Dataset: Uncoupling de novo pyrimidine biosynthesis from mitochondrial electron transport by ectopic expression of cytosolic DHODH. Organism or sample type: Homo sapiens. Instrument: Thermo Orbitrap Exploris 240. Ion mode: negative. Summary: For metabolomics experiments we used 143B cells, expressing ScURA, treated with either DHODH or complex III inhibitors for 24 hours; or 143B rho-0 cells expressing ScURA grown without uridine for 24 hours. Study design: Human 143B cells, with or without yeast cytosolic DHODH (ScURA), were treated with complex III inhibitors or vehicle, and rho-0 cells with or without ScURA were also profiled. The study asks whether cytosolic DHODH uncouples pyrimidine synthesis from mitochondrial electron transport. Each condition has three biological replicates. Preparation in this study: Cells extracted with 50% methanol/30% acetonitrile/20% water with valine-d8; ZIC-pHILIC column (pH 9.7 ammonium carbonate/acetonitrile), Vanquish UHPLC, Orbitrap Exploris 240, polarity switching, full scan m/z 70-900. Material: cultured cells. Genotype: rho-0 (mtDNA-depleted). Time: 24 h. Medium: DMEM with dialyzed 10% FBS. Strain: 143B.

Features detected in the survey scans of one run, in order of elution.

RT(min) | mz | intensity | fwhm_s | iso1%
7.54 | 329.087 | 2.5e5 | 9 | -
7.54 | 199.134 | 1.6e5 | 26 | -
7.54 | 109.041 | 1.4e5 | 6 | -
7.57 | 475.146 | 2.2e5 | 9 | -
7.57 | 249.055 | 2.0e5 | 8 | -
7.59 | 493.119 | 3.9e5 | 8 | -
7.59 | 118.051 | 2.7e5 | 13 | -
7.60 | 167.044 | 7.1e5 | 15 | -
7.60 | 146.059 | 5.5e5 | 9 | -
7.60 | 830.153 | 5.4e5 | 8 | -
7.60 | 662.603 | 4.4e5 | 6 | -
7.60 | 508.065 | 2.5e5 | 13 | -
7.60 | 495.115 | 2.2e5 | 7 | -
7.60 | 271.228 | 1.3e5 | 5 | -
7.62 | 653.139 | 7.3e5 | 7 | 41
7.62 | 73.567 | 3.0e5 | 11 | -
7.62 | 185.082 | 1.4e5 | 7 | -
7.65 | 130.087 | 5.2e5 | 12 | -
7.65 | 76.970 | 3.3e5 | 14 | -
7.66 | 433.103 | 4.4e5 | 6 | -
7.66 | 184.961 | 1.9e5 | 8 | -
7.68 | 60.999 | 6.4e5 | 6 | -
7.68 | 309.076 | 6.1e5 | 15 | -
7.68 | 68.129 | 3.8e5 | 4 | -
7.68 | 254.078 | 2.1e5 | 10 | -
7.68 | 89.043 | 1.4e5 | 16 | -
7.69 | 121.041 | 6.5e5 | 17 | -
7.69 | 115.004 | 2.6e5 | 11 | -
7.69 | 85.030 | 2.1e5 | 12 | -
7.71 | 131.046 | 4.0e5 | 12 | -
7.71 | 288.066 | 3.5e5 | 17 | -
7.71 | 82.030 | 2.3e5 | 24 | -
7.71 | 628.171 | 2.0e5 | 5 | -
7.71 | 308.066 | 1.8e5 | 9 | -
7.72 | 76.520 | 4.8e5 | 14 | -
7.72 | 68.129 | 4.4e5 | 6 | -
7.72 | 153.036 | 3.4e5 | 6 | -
7.72 | 404.053 | 2.5e5 | 16 | -
7.74 | 272.089 | 1.2e6 | 14 | -
7.74 | 98.025 | 4.5e5 | 44 | -
7.74 | 361.995 | 4.0e5 | 10 | -
7.74 | 162.982 | 1.3e5 | 6 | -
7.76 | 482.040 | 2.7e5 | 17 | -
7.76 | 61.006 | 2.1e5 | 17 | -
7.76 | 76.519 | 2.0e5 | 20 | -
7.77 | 341.108 | 7.8e5 | 8 | -
7.77 | 321.087 | 7.8e5 | 15 | -
7.77 | 60.986 | 6.1e5 | 9 | -
7.77 | 594.118 | 2.5e5 | 7 | -
7.77 | 324.094 | 2.1e5 | 11 | -
7.79 | 797.229 | 2.6e5 | 10 | -
7.79 | 306.058 | 2.2e5 | 7 | -
7.79 | 237.134 | 1.9e5 | 26 | -
7.79 | 143.108 | 1.2e5 | 6 | -
7.80 | 320.056 | 1.8e5 | 8 | -
7.82 | 170.046 | 8.9e5 | 8 | -
7.82 | 128.997 | 2.7e5 | 17 | -
7.83 | 488.162 | 6.1e5 | 8 | 26
7.83 | 302.099 | 3.4e5 | 9 | -
7.83 | 509.049 | 2.3e5 | 4 | -
7.85 | 796.226 | 4.9e5 | 12 | -
7.85 | 475.111 | 4.0e5 | 8 | -
7.86 | 351.013 | 1.5e5 | 4 | -
7.86 | 110.985 | 1.3e5 | 10 | -
7.88 | 102.056 | 1.2e6 | 12 | -
7.88 | 489.142 | 8.2e5 | 16 | 22
7.88 | 60.987 | 6.8e5 | 6 | -
7.88 | 168.028 | 5.6e5 | 12 | -
7.88 | 293.099 | 3.3e5 | 8 | -
7.88 | 511.124 | 2.2e5 | 5 | -
7.88 | 199.134 | 2.2e5 | 8 | -
7.88 | 658.177 | 1.9e5 | 8 | -
7.90 | 60.986 | 7.0e5 | 6 | -
7.90 | 383.083 | 3.1e5 | 8 | -
7.90 | 337.063 | 3.1e5 | 5 | -
7.90 | 243.062 | 2.8e5 | 8 | -
7.90 | 704.198 | 2.6e5 | 6 | -
7.91 | 476.165 | 4.2e5 | 9 | -
7.91 | 349.018 | 3.5e5 | 6 | -
7.91 | 71.014 | 2.3e5 | 21 | -
7.93 | 397.114 | 5.7e5 | 6 | -
7.93 | 498.147 | 3.2e5 | 7 | -
7.93 | 681.213 | 2.6e5 | 8 | -
7.94 | 146.050 | 4.6e5 | 7 | -
7.94 | 226.864 | 4.1e5 | 11 | -
7.94 | 819.261 | 2.3e5 | 9 | -
7.94 | 184.961 | 2.0e5 | 22 | -
7.97 | 147.043 | 2.3e5 | 9 | -
7.97 | 171.066 | 1.6e5 | 11 | -
7.97 | 95.980 | 1.4e5 | 14 | -
7.99 | 695.244 | 7.1e5 | 8 | 39
7.99 | 842.297 | 5.2e5 | 9 | -
7.99 | 468.129 | 3.7e5 | 5 | -
7.99 | 351.093 | 3.3e5 | 10 | -
7.99 | 218.035 | 2.5e5 | 4 | -
7.99 | 165.019 | 1.9e5 | 13 | -
8.00 | 80.965 | 4.8e5 | 41 | -
8.02 | 427.125 | 8.3e5 | 10 | -
8.02 | 122.985 | 5.5e5 | 10 | -
8.02 | 168.043 | 4.1e5 | 12 | -
8.02 | 878.310 | 2.6e5 | 6 | -
8.02 | 165.041 | 1.9e5 | 13 | -
8.02 | 328.128 | 1.6e5 | 7 | -
8.02 | 490.145 | 1.2e5 | 7 | -
8.02 | 143.108 | 1.1e5 | 6 | -
8.03 | 95.962 | 2.8e5 | 10 | -
8.03 | 152.012 | 1.7e5 | 8 | -
8.03 | 162.982 | 1.6e5 | 9 | -
8.03 | 653.233 | 1.6e5 | 5 | -
8.05 | 548.191 | 1.1e6 | 8 | 26
8.05 | 365.124 | 3.5e5 | 8 | -
8.05 | 84.009 | 3.4e5 | 14 | -
8.05 | 731.257 | 3.4e5 | 7 | -
8.05 | 167.035 | 3.0e5 | 10 | -
8.07 | 287.101 | 3.2e5 | 9 | -
8.07 | 156.030 | 2.8e5 | 7 | -
8.07 | 82.030 | 1.7e5 | 21 | -
8.07 | 308.081 | 1.3e5 | 6 | -
8.08 | 130.051 | 5.8e5 | 9 | -
8.08 | 449.107 | 3.9e5 | 11 | -
8.08 | 534.160 | 3.4e5 | 11 | -
8.08 | 243.099 | 2.4e5 | 8 | -
8.08 | 185.155 | 1.4e5 | 8 | -
8.08 | 414.097 | 1.3e5 | 6 | -
8.10 | 114.020 | 6.2e5 | 10 | -
8.10 | 60.999 | 6.0e5 | 7 | -
8.10 | 272.054 | 2.2e5 | 7 | -
8.11 | 237.124 | 5.4e5 | 25 | -
8.11 | 271.228 | 1.4e5 | 11 | -
8.13 | 343.090 | 2.1e5 | 7 | -
8.13 | 270.215 | 1.5e5 | 9 | -
8.14 | 241.217 | 3.2e5 | 8 | -
8.16 | 131.035 | 2.0e5 | 14 | -
8.17 | 115.004 | 2.6e5 | 27 | -
8.17 | 285.271 | 1.3e5 | 9 | -
8.19 | 209.013 | 3.8e5 | 12 | -
8.19 | 100.986 | 2.2e5 | 34 | -
8.19 | 169.098 | 2.0e5 | 13 | -
8.19 | 171.066 | 1.3e5 | 13 | -
8.20 | 273.038 | 3.4e5 | 7 | -
8.20 | 269.248 | 1.4e5 | 22 | -
8.24 | 113.024 | 1.6e5 | 8 | -
8.24 | 162.982 | 1.3e5 | 8 | -
8.24 | 80.012 | 1.2e5 | 6 | -
8.25 | 301.065 | 2.0e5 | 8 | -
8.27 | 334.126 | 4.1e5 | 9 | -
8.28 | 205.960 | 3.2e5 | 10 | -
8.28 | 287.050 | 2.1e5 | 8 | -
8.28 | 165.041 | 1.7e5 | 30 | -
8.28 | 299.026 | 1.4e5 | 12 | -
8.28 | 68.996 | 1.3e5 | 15 | -
8.30 | 474.146 | 3.9e5 | 12 | -
8.30 | 192.988 | 3.4e5 | 11 | -
8.30 | 229.083 | 2.7e5 | 10 | -
8.30 | 300.049 | 2.7e5 | 12 | -
8.30 | 248.984 | 2.1e5 | 6 | -
8.31 | 513.122 | 3.3e5 | 7 | -
8.31 | 478.090 | 2.6e5 | 6 | -
8.31 | 354.072 | 2.6e5 | 9 | -
8.31 | 233.078 | 2.2e5 | 11 | -
8.31 | 71.014 | 1.7e5 | 21 | -
8.33 | 343.019 | 5.3e5 | 7 | -
8.33 | 304.044 | 4.7e5 | 6 | -
8.33 | 134.047 | 3.9e5 | 10 | -
8.33 | 226.864 | 3.8e5 | 15 | -
8.33 | 61.001 | 2.2e5 | 12 | -
8.34 | 203.067 | 2.9e5 | 9 | -
8.34 | 90.971 | 1.7e5 | 16 | -
8.36 | 257.240 | 2.7e5 | 34 | -
8.36 | 103.004 | 2.3e5 | 14 | -
8.38 | 341.108 | 2.5e5 | 7 | -
8.38 | 121.041 | 2.1e5 | 5 | -
8.38 | 243.049 | 1.9e5 | 10 | -
8.38 | 293.176 | 1.9e5 | 10 | -
8.38 | 274.105 | 1.5e5 | 8 | -
8.39 | 194.906 | 9.3e5 | 7 | -
8.39 | 404.104 | 2.3e5 | 13 | -
8.39 | 143.071 | 2.0e5 | 25 | -
8.39 | 283.259 | 1.8e5 | 11 | -
8.39 | 237.134 | 1.7e5 | 32 | -
8.39 | 281.161 | 1.1e5 | 20 | -
8.41 | 161.046 | 3.4e5 | 15 | -
8.41 | 323.029 | 1.3e5 | 6 | -
8.42 | 60.986 | 4.8e5 | 10 | -
8.42 | 143.108 | 1.5e5 | 6 | -
8.44 | 302.534 | 4.9e5 | 11 | -
8.44 | 149.034 | 1.8e5 | 11 | -
8.45 | 628.056 | 7.7e5 | 8 | 18
8.45 | 259.022 | 3.1e5 | 11 | -
8.45 | 199.000 | 1.1e5 | 8 | -
8.47 | 258.038 | 8.6e5 | 8 | -
8.47 | 99.009 | 4.4e5 | 7 | -
8.47 | 67.342 | 2.7e5 | 10 | -
8.49 | 61.000 | 6.4e5 | 12 | -
8.49 | 185.118 | 2.2e5 | 29 | -
8.49 | 169.012 | 2.1e5 | 11 | -
8.50 | 60.987 | 6.6e5 | 6 | -
8.52 | 596.041 | 2.6e5 | 6 | -
8.53 | 613.140 | 8.1e5 | 12 | 34
8.53 | 145.014 | 7.6e5 | 4 | -
8.53 | 346.055 | 4.2e5 | 10 | -
8.53 | 601.986 | 2.3e5 | 12 | -
8.53 | 60.976 | 1.5e5 | 12 | -
8.55 | 275.125 | 6.5e5 | 8 | -
8.55 | 853.051 | 3.8e5 | 6 | -
8.55 | 273.038 | 1.6e5 | 7 | -
8.55 | 281.161 | 1.1e5 | 7 | -
8.56 | 448.004 | 1.1e6 | 10 | -
8.56 | 469.986 | 3.8e5 | 7 | -
8.56 | 503.999 | 3.0e5 | 9 | -
8.56 | 85.030 | 2.4e5 | 40 | -
8.56 | 60.981 | 2.4e5 | 9 | -
8.56 | 87.045 | 1.8e5 | 30 | -
8.58 | 545.981 | 2.3e5 | 14 | -
8.58 | 466.002 | 2.1e5 | 4 | -
8.59 | 173.009 | 2.7e5 | 7 | -
8.59 | 90.971 | 1.8e5 | 9 | -
8.59 | 426.031 | 1.8e5 | 11 | -
8.59 | 260.089 | 1.6e5 | 8 | -
8.59 | 115.076 | 1.3e5 | 19 | -
8.61 | 269.249 | 1.9e5 | 13 | -
8.62 | 60.986 | 6.1e5 | 16 | -
8.62 | 233.078 | 1.6e5 | 8 | -
8.64 | 166.996 | 3.3e5 | 8 | -
8.66 | 257.240 | 2.1e5 | 9 | -
8.66 | 134.047 | 1.7e5 | 8 | -
8.66 | 283.259 | 1.6e5 | 7 | -
8.66 | 293.176 | 1.5e5 | 12 | -
8.67 | 89.024 | 8.8e5 | 11 | -
8.67 | 143.071 | 2.0e5 | 16 | -
8.67 | 103.004 | 1.9e5 | 14 | -
8.69 | 61.000 | 6.6e5 | 9 | -
8.69 | 182.964 | 6.1e5 | 23 | -
8.70 | 61.000 | 6.5e5 | 5 | -
8.70 | 194.906 | 5.4e5 | 3 | -
8.70 | 523.999 | 3.9e5 | 5 | -
8.70 | 194.997 | 2.9e5 | 8 | -
8.70 | 308.058 | 2.0e5 | 5 | -
8.72 | 178.884 | 9.7e5 | 6 | -
8.74 | 608.836 | 6.6e5 | 4 | -
8.74 | 297.244 | 2.5e5 | 74 | -
8.74 | 237.135 | 2.1e5 | 7 | -
8.75 | 334.880 | 7.2e5 | 11 | -
8.75 | 281.249 | 2.6e5 | 7 | -
8.77 | 61.000 | 7.7e5 | 10 | -
8.77 | 412.869 | 2.2e5 | 10 | -
8.78 | 194.937 | 2.4e5 | 7 | -
8.80 | 392.904 | 2.9e5 | 8 | -
8.81 | 880.784 | 5.2e5 | 12 | -
8.81 | 80.965 | 3.3e5 | 8 | -
8.81 | 174.947 | 3.2e5 | 8 | -
8.81 | 156.946 | 2.8e5 | 34 | -
8.81 | 513.822 | 2.6e5 | 24 | -
8.81 | 236.903 | 2.5e5 | 9 | -
8.81 | 157.087 | 2.1e5 | 54 | -
8.81 | 128.997 | 2.0e5 | 23 | -
8.81 | 510.847 | 1.9e5 | 8 | -
8.81 | 436.827 | 1.8e5 | 7 | -
8.83 | 98.974 | 1.1e6 | 8 | -
8.83 | 782.808 | 8.7e5 | 14 | -
8.83 | 226.864 | 6.9e5 | 8 | -
8.85 | 294.928 | 6.6e5 | 12 | -
8.85 | 742.333 | 4.2e5 | 13 | -
8.85 | 514.827 | 3.3e5 | 11 | -
8.85 | 184.961 | 2.3e5 | 70 | -
8.86 | 684.831 | 1.2e6 | 12 | -
8.88 | 791.321 | 7.9e5 | 11 | -
8.88 | 132.946 | 3.1e5 | 10 | -
8.88 | 308.057 | 2.0e5 | 6 | -
8.89 | 840.309 | 4.2e5 | 12 | -
8.89 | 128.035 | 4.2e5 | 23 | -
8.89 | 534.804 | 3.4e5 | 20 | -
8.91 | 72.993 | 2.2e5 | 7 | -
8.92 | 226.862 | 6.6e5 | 34 | -
8.92 | 60.999 | 5.8e5 | 5 | -
8.92 | 374.956 | 4.1e5 | 11 | -
8.92 | 84.009 | 3.5e5 | 15 | -
8.92 | 370.910 | 3.0e5 | 29 | -
8.92 | 446.819 | 2.7e5 | 21 | -
8.92 | 298.859 | 2.2e5 | 8 | -
8.94 | 278.975 | 3.2e5 | 9 | -
8.94 | 68.996 | 1.9e5 | 6 | -
8.95 | 230.991 | 6.5e5 | 10 | -
8.97 | 259.022 | 8.5e5 | 19 | -
8.99 | 570.910 | 3.8e5 | 12 | -
8.99 | 544.797 | 2.0e5 | 13 | -
8.99 | 804.790 | 1.8e5 | 9 | -
8.99 | 237.134 | 1.5e5 | 8 | -
9.00 | 133.017 | 6.8e5 | 8 | -
9.00 | 276.980 | 4.4e5 | 18 | -
9.00 | 632.781 | 1.9e5 | 13 | -
9.02 | 71.014 | 6.2e5 | 11 | -
9.02 | 98.025 | 4.5e5 | 22 | -
9.02 | 157.087 | 1.8e5 | 8 | -
9.03 | 89.024 | 1.1e6 | 104 | -
9.03 | 706.813 | 2.7e5 | 12 | -
9.03 | 642.773 | 1.7e5 | 5 | -
9.05 | 189.052 | 3.2e5 | 8 | -
9.05 | 526.823 | 2.4e5 | 11 | -
9.05 | 199.000 | 1.7e5 | 12 | -
9.06 | 168.991 | 5.2e5 | 8 | -
9.08 | 356.999 | 6.6e5 | 16 | -
9.08 | 198.918 | 3.0e5 | 18 | -
9.08 | 143.071 | 2.3e5 | 22 | -
9.08 | 61.005 | 2.2e5 | 13 | -
9.08 | 86.025 | 1.3e5 | 7 | -
9.10 | 532.841 | 5.7e5 | 8 | -
9.10 | 454.976 | 2.6e5 | 7 | -
9.10 | 266.968 | 2.4e5 | 8 | -
9.10 | 118.952 | 1.1e5 | 10 | -
9.11 | 504.011 | 2.0e5 | 10 | -
9.11 | 89.043 | 1.7e5 | 11 | -
9.13 | 510.859 | 7.8e5 | 19 | -
9.13 | 289.033 | 7.7e5 | 11 | -
9.13 | 272.934 | 6.3e5 | 18 | -
9.13 | 254.913 | 5.3e5 | 18 | -
9.13 | 194.937 | 3.0e5 | 9 | -
9.13 | 128.997 | 2.1e5 | 13 | -
9.14 | 216.928 | 7.8e5 | 17 | -
9.14 | 387.009 | 5.8e5 | 10 | -
9.14 | 60.987 | 5.6e5 | 11 | -
9.14 | 630.818 | 3.3e5 | 13 | -
9.14 | 392.892 | 2.2e5 | 13 | -
9.14 | 88.004 | 1.8e5 | 7 | -
9.14 | 484.986 | 1.6e5 | 8 | -
9.14 | 239.140 | 1.5e5 | 6 | -
9.16 | 434.864 | 3.0e5 | 9 | -
9.17 | 60.987 | 7.5e5 | 6 | -
9.17 | 412.869 | 2.4e5 | 14 | -
9.17 | 61.005 | 1.4e5 | 9 | -
9.19 | 226.864 | 4.3e5 | 10 | -
9.19 | 152.986 | 2.5e5 | 8 | -
9.19 | 285.271 | 2.2e5 | 7 | -
9.21 | 723.909 | 2.8e5 | 7 | -
9.21 | 157.087 | 1.8e5 | 7 | -
9.21 | 166.994 | 1.7e5 | 10 | -
9.22 | 565.048 | 9.4e5 | 10 | 39
9.22 | 625.948 | 7.4e5 | 14 | -
9.22 | 701.942 | 4.4e5 | 9 | -
9.22 | 528.960 | 3.8e5 | 9 | -
9.22 | 529.955 | 3.2e5 | 9 | -
9.22 | 625.934 | 2.9e5 | 8 | -
9.22 | 297.244 | 2.0e5 | 63 | -
9.22 | 236.903 | 1.9e5 | 9 | -
9.24 | 723.925 | 4.2e5 | 8 | -
9.25 | 402.994 | 4.6e5 | 9 | -
9.27 | 426.021 | 1.2e6 | 9 | -
9.27 | 527.970 | 3.4e5 | 9 | -
9.27 | 289.115 | 2.7e5 | 7 | -
9.27 | 89.043 | 1.5e5 | 10 | -
9.28 | 370.989 | 7.5e5 | 11 | -
9.28 | 561.908 | 4.0e5 | 8 | 57
9.28 | 543.935 | 1.9e5 | 10 | -
9.30 | 263.475 | 9.0e5 | 9 | 19
9.30 | 88.040 | 5.4e5 | 11 | -
9.30 | 490.948 | 3.9e5 | 16 | -
9.30 | 170.997 | 2.8e5 | 24 | -
9.31 | 61.000 | 5.8e5 | 5 | -
9.31 | 704.014 | 3.1e5 | 12 | -
9.31 | 426.013 | 1.9e5 | 8 | -
9.33 | 273.003 | 8.2e5 | 14 | -
9.33 | 158.009 | 5.4e5 | 9 | -
9.33 | 350.999 | 3.3e5 | 10 | -
9.33 | 157.025 | 3.1e5 | 6 | -
9.33 | 178.884 | 2.7e5 | 7 | -
9.33 | 114.020 | 2.4e5 | 10 | -
9.35 | 392.971 | 9.3e5 | 11 | -
9.35 | 294.995 | 8.1e5 | 13 | -
9.35 | 362.050 | 5.6e5 | 8 | -
9.35 | 197.018 | 5.3e5 | 11 | -
9.35 | 176.033 | 4.4e5 | 8 | -
9.35 | 569.015 | 2.5e5 | 7 | -
9.36 | 471.038 | 4.3e5 | 8 | -
9.36 | 332.980 | 2.2e5 | 22 | -
9.36 | 71.014 | 2.0e5 | 19 | -
9.36 | 213.186 | 1.7e5 | 7 | -
9.36 | 213.150 | 1.7e5 | 16 | -
9.36 | 237.134 | 1.5e5 | 22 | -
9.38 | 319.044 | 4.6e5 | 7 | -
9.38 | 449.055 | 2.9e5 | 9 | -
9.38 | 157.123 | 2.6e5 | 24 | -
9.39 | 742.067 | 2.8e5 | 7 | -
9.39 | 88.004 | 1.2e5 | 9 | -
9.41 | 349.053 | 4.6e5 | 5 | -
9.41 | 555.024 | 2.7e5 | 7 | -
9.41 | 493.020 | 2.6e5 | 7 | -
9.41 | 199.134 | 1.8e5 | 20 | -
9.42 | 165.041 | 2.1e5 | 13 | -
9.42 | 134.047 | 1.8e5 | 17 | -
9.44 | 275.088 | 2.7e5 | 8 | -
9.44 | 434.986 | 2.7e5 | 5 | -
9.44 | 143.071 | 1.7e5 | 4 | -
9.45 | 356.999 | 1.1e6 | 8 | -
9.45 | 476.958 | 2.2e5 | 8 | -
9.45 | 519.052 | 1.7e5 | 4 | -
9.45 | 281.161 | 1.3e5 | 7 | -
9.47 | 60.986 | 5.4e5 | 8 | -
9.49 | 378.981 | 1.9e5 | 9 | -
9.49 | 213.150 | 1.8e5 | 11 | -
9.49 | 185.155 | 1.4e5 | 9 | -
